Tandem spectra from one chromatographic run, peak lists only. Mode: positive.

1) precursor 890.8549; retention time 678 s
575.4996[113]|589.5646[125]|591.5682[875]|593.5826[302]|603.5309[144]|617.5843[409]|619.6037[91]|645.6123[100]|873.8325[90]|890.8467[1000]

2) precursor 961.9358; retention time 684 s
575.4995[160]|576.5059[209]|603.5331[395]|604.5369[646]|660.5972[191]|661.6111[473]|662.6147[1000]|663.6256[162]|664.6295[360]|688.6302[280]

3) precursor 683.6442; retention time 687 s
59.0621[1000]|237.0809[341]|369.3553[781]|370.3492[89]|370.3601[426]|563.8688[66]|579.5331[222]|665.6661[143]|666.4857[143]

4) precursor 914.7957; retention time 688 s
59.0622[6]|165.0913[115]|429.3725[72]|484.8478[6]|486.4282[201]|832.5930[13]|911.8580[9]|914.7948[1000]

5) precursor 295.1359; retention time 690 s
59.0625[17]|88.9364[11]|114.9517[15]|116.9680[521]|134.9784[57]|152.9879[20]|195.0359[908]|237.0826[1000]|295.1360[41]

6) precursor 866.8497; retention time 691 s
551.5072[38]|565.5563[332]|579.5298[132]|593.5825[1000]|621.6191[94]|781.5426[63]|808.5836[56]|849.7982[24]|849.8327[92]|866.8433[355]

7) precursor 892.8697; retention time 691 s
549.4971[45]|577.5135[142]|591.5740[223]|593.5832[795]|605.5418[57]|619.6002[1000]|621.6130[114]|647.6316[111]|875.8377[129]|892.8619[930]

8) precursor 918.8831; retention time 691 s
575.4977[62]|577.5205[51]|603.5306[73]|619.6004[646]|621.6150[186]|645.6149[527]|647.6298[165]|673.6462[60]|901.8530[123]|918.8777[1000]

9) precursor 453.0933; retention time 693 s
217.0177[319]|217.1081[14]|259.0650[1000]|371.1624[13]|453.0951[283]

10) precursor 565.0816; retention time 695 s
116.9688[20]|195.0356[234]|268.9510[28]|310.9978[49]|329.0065[108]|353.0356[17]|353.0466[12]|371.0555[1000]|565.0812[89]

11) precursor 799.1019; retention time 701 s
217.0174[533]|393.0331[28]|411.0464[1000]|587.0632[42]|605.0741[296]|799.1031[159]

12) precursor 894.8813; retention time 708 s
369.3550[19]|537.5259[31]|551.5027[67]|565.5493[36]|579.5377[52]|593.5857[180]|621.6144[1000]|649.6526[44]|877.8586[97]|894.8854[372]

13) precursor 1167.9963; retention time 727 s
165.0907[12]|369.3517[13]|429.3722[1000]|430.3786[26]|445.3668[383]|487.4223[11]|503.4199[51]|721.6217[15]|1109.9430[16]|1167.9971[831]

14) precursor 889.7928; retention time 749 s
59.0622[85]|602.5048[29]|621.4797[51]|725.5842[31]|745.4753[32]|804.5405[149]|807.5767[62]|853.8590[30]|871.8595[30]|889.7901[1000]

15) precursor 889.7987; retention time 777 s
59.0632[67]|621.4900[6]|745.4797[34]|804.5417[82]|804.5724[32]|889.7942[1000]

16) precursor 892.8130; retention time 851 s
575.3859[66]|807.5656[66]|827.6597[194]|832.5430[62]|834.6053[79]|857.6781[73]|857.7235[168]|874.7808[69]|875.7054[94]|892.8117[1000]

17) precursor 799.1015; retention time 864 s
217.0180[580]|393.0374[27]|411.0461[1000]|587.0610[58]|605.0751[300]|781.0937[17]|799.1047[171]

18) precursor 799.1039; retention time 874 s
217.0178[551]|393.0377[31]|411.0468[1000]|587.0603[59]|605.0739[283]|781.0916[22]|799.1057[181]

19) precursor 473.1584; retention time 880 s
116.9681[163]|134.9777[28]|195.0359[824]|237.0828[1000]|279.0923[133]|390.9666[20]|390.9797[20]|412.9657[17]|413.2626[19]|473.1586[220]

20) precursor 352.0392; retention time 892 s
59.0620[30]|146.8727[166]|148.8888[274]|232.9831[1000]|250.9940[233]|292.0174[64]|293.0041[701]|311.0145[145]|335.2843[24]|352.0406[175]

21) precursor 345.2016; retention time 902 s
59.0628[353]|104.9924[247]|181.0144[258]|199.0268[106]|239.0018[69]|262.9822[1000]|327.0771[74]|328.0809[785]|328.2122[81]|345.2020[317]

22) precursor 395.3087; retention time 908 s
59.0625[276]|140.9870[85]|195.0356[121]|201.0437[858]|219.0543[73]|232.9817[201]|251.0000[69]|269.0352[76]|335.0529[300]|395.3083[1000]

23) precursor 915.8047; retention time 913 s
59.0628[57]|195.0372[5]|721.4903[124]|808.5986[7]|830.5467[7]|915.8111[1000]

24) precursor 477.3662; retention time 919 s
59.0628[658]|195.0339[244]|263.0334[157]|283.2183[154]|314.9890[143]|372.9413[151]|416.9743[159]|417.0554[434]|460.2863[202]|477.3715[1000]

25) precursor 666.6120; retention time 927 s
135.1144[14]|147.1161[22]|161.1317[14]|217.1976[15]|243.2091[16]|259.2464[18]|311.2933[40]|369.3512[1000]|631.5467[28]|666.6203[279]

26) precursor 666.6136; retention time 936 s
147.1160[22]|161.1312[20]|175.1476[20]|243.2088[30]|287.2699[20]|311.2992[20]|369.3512[1000]|631.5394[26]|649.5604[33]|666.6179[421]

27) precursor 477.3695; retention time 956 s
59.0627[733]|195.0336[309]|217.0106[157]|314.9793[230]|356.9655[159]|374.9742[148]|417.0580[428]|419.2667[141]|460.2814[295]|477.3705[1000]

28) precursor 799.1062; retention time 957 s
217.0173[606]|393.0345[26]|411.0464[1000]|587.0582[72]|605.0732[285]|781.0693[22]|799.1016[122]

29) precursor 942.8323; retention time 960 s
59.0618[51]|291.2329[59]|857.6915[28]|857.7502[37]|879.4897[28]|882.5789[94]|882.7762[56]|884.7000[56]|925.6402[105]|942.8317[1000]

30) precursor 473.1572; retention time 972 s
116.9683[180]|134.9789[33]|195.0361[854]|217.0176[24]|237.0829[1000]|279.0926[103]|390.9718[57]|412.9526[26]|412.9832[31]|473.1600[155]

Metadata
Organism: Homo sapiens
Study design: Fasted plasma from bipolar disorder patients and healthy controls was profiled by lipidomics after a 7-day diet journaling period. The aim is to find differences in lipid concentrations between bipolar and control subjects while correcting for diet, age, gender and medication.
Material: fasted plasma
Method: positive mode QTOF
Clinical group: healthy control
Study: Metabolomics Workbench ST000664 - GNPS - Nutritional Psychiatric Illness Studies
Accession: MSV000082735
